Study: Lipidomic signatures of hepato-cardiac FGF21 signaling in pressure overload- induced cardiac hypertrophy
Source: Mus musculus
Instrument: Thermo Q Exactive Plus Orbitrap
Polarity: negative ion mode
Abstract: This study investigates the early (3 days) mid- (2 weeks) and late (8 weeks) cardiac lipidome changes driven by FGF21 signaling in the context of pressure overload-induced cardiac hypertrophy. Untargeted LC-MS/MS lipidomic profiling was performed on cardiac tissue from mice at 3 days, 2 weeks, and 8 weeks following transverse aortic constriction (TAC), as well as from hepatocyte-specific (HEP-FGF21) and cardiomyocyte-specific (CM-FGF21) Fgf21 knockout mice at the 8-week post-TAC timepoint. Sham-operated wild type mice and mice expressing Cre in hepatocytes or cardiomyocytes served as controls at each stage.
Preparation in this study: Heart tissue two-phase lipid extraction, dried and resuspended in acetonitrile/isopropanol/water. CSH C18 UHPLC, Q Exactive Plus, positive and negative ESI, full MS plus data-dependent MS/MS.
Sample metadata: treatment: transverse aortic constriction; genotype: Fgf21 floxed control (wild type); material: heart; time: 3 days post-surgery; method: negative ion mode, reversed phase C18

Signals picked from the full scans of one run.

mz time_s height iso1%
609.0385 484 7.2e4 -
801.5658 484 7.2e4 -
808.5506 484 6.9e4 -
535.0225 484 6.4e4 -
619.0222 484 6.3e4 -
159.9775 484 1.6e5 -
212.9973 484 1.1e5 -
891.4288 484 8.9e4 -
173.0808 484 6.9e4 -
367.0041 485 7.0e4 -
220.9837 485 6.8e4 -
639.0659 485 6.5e4 -
445.0320 486 7.7e4 -
577.0320 486 7.2e4 -
573.0573 486 7.0e4 -
838.4547 486 6.8e4 -
655.0410 486 6.7e4 -
585.0384 486 6.7e4 -
259.9010 486 9.1e4 -
299.0162 486 8.5e4 -
868.5994 486 8.1e4 -
395.0354 486 7.6e4 -
511.0224 486 6.5e4 -
862.5613 487 8.3e4 -
920.4223 487 7.7e4 -
523.0230 487 7.6e4 -
477.0381 487 7.1e4 -
663.0481 487 6.4e4 -
840.5171 488 2.1e5 52
918.4210 488 1.3e5 -
511.0400 488 8.4e4 -
539.0352 488 8.1e4 -
735.5187 488 8.0e4 -
771.8241 488 7.7e4 -
912.4211 488 7.1e4 77
916.4203 488 1.3e5 -
293.1763 488 1.1e5 -
633.0374 488 8.6e4 -
915.4211 488 8.5e4 -
838.5529 488 7.9e4 -
525.0192 488 7.6e4 -
202.8564 488 7.5e4 -
619.0421 488 7.4e4 -
509.0443 488 6.6e4 -
867.5963 489 2.5e5 -
160.9726 489 1.7e5 -
902.4649 489 8.0e4 -
627.0467 489 7.3e4 -
675.0472 489 7.3e4 -
765.0581 489 7.1e4 -
187.9408 489 6.8e4 -
549.0380 489 6.7e4 -
311.1692 490 1.3e5 -
349.0135 490 1.1e5 -
220.8868 490 9.1e4 -
723.0486 490 6.6e4 -
201.8581 491 2.5e5 -
233.1543 491 9.5e4 -
483.0090 491 8.7e4 -
413.0260 491 8.0e4 -
816.5564 491 7.9e4 -
198.8635 491 1.5e5 -
317.0069 491 7.7e4 -
571.0412 491 7.1e4 -
262.9950 492 8.7e4 -
734.5146 492 7.2e4 -
385.0117 492 7.2e4 -
240.9904 492 7.0e4 -
507.0285 492 6.7e4 -
157.8997 493 7.6e4 -
399.0268 493 7.1e4 -
174.9550 493 2.5e5 -
848.4558 493 1.9e5 -
814.5533 493 1.1e5 -
447.0277 493 1.1e5 -
339.2005 493 9.5e4 -
164.9957 493 6.6e4 -
723.5175 493 6.4e4 -
315.0078 494 8.8e4 -
778.5406 494 7.5e4 -
763.5701 494 7.4e4 -
505.0118 494 7.2e4 -
911.4302 495 9.1e4 -
353.0245 495 8.5e4 -
543.0465 495 7.9e4 -
245.0041 495 7.6e4 -
212.9102 495 2.3e5 -
895.4432 495 1.7e5 48
473.2830 495 1.1e5 -
391.0024 495 8.6e4 -
371.0152 495 7.9e4 -
521.0442 495 6.8e4 -
864.6045 495 6.5e4 -
865.4531 495 6.4e4 -
725.0441 495 6.4e4 -
291.0075 496 1.4e5 -
763.5418 496 7.2e4 -
220.9838 496 7.2e4 -
455.0144 497 9.2e4 -
767.5333 497 7.4e4 -
